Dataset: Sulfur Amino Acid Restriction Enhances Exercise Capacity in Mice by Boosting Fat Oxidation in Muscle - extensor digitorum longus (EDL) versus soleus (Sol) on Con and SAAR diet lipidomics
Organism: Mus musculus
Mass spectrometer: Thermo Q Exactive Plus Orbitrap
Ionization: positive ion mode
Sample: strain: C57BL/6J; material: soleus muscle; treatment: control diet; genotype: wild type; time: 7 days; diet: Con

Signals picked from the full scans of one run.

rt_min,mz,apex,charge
6.54,862.463,1.7e6,1
6.54,520.311,1.1e6,-
6.54,464.321,5.4e5,-
6.54,434.310,5.3e5,-
6.54,830.473,4.7e5,-
6.54,604.332,4.5e5,-
6.54,443.225,3.9e5,-
6.54,664.426,3.8e5,-
6.54,508.347,3.5e5,-
6.56,793.382,8.6e5,1
6.56,328.211,6.3e5,-
6.56,343.187,5.9e5,-
6.56,842.474,3.5e5,-
6.56,558.420,2.8e5,-
6.58,416.300,1.4e6,-
6.58,382.242,1.2e6,-
6.58,846.468,1.1e6,1
6.58,548.306,1.0e6,-
6.58,625.362,8.0e5,-
6.58,514.337,7.8e5,-
6.58,703.350,6.5e5,-
6.58,534.363,6.2e5,-
6.58,920.505,5.9e5,-
6.58,542.368,5.2e5,-
6.58,770.452,4.3e5,-
6.58,851.424,4.1e5,-
6.58,396.310,3.5e5,-
6.58,743.424,3.3e5,-
6.58,530.296,3.2e5,-
6.58,616.369,2.8e5,-
6.61,386.253,2.2e6,1
6.61,388.268,1.4e6,-
6.61,360.237,1.3e6,-
6.61,699.398,7.0e5,-
6.61,786.411,5.3e5,-
6.61,632.363,3.6e5,-
6.61,607.353,3.3e5,-
6.61,572.342,3.2e5,-
6.61,413.252,2.9e5,-
6.61,840.458,2.8e5,-
6.63,394.243,1.9e6,-
6.63,772.432,1.7e6,1
6.63,712.374,7.3e5,-
6.63,253.143,6.3e5,-
6.63,777.387,6.1e5,-
6.63,342.263,5.6e5,-
6.63,353.232,4.8e5,-
6.63,692.384,4.7e5,-
6.63,399.141,4.7e5,-
6.63,454.264,3.7e5,-
6.63,918.490,3.5e5,-
6.63,800.463,3.4e5,-
6.63,739.430,3.2e5,-
6.65,442.316,1.6e6,1
6.65,719.345,1.2e6,1
6.65,430.316,7.8e5,-
6.65,796.468,7.6e5,1
6.65,470.347,5.9e5,-
6.65,710.431,5.3e5,-
6.65,450.306,5.0e5,-
6.65,662.374,4.9e5,-
6.65,618.384,4.9e5,-
6.65,548.379,4.0e5,-
6.65,766.421,3.8e5,-
6.65,697.419,3.3e5,-
6.65,613.319,3.2e5,-
6.65,390.211,2.9e5,-
6.68,624.358,2.6e6,-
6.68,434.238,2.5e6,1
6.68,696.379,1.0e6,1
6.68,462.269,1.0e6,-
6.68,742.421,9.1e5,-
6.68,392.263,7.9e5,-
6.68,706.436,7.2e5,-
6.68,726.426,7.1e5,-
6.68,678.369,6.8e5,-
6.68,752.406,6.3e5,-
6.68,724.411,6.1e5,-
6.68,530.332,6.0e5,-
6.68,560.379,6.0e5,-
6.68,422.274,6.0e5,-
6.68,680.421,5.9e5,-
6.68,768.437,5.9e5,-
6.68,442.279,5.7e5,-
6.68,826.443,5.1e5,-
6.68,297.184,4.8e5,-
6.68,616.405,4.5e5,-
6.68,752.442,4.5e5,-
6.68,587.267,4.5e5,-
6.68,830.438,4.3e5,-
6.68,798.448,4.3e5,-
6.68,814.443,4.3e5,-
6.68,698.359,4.0e5,-
6.68,736.447,3.7e5,-
6.68,653.393,3.4e5,-
6.68,814.479,3.4e5,-
6.68,478.337,3.1e5,-
6.68,448.326,2.9e5,-
6.70,325.237,1.2e6,-
6.70,664.390,1.1e6,1
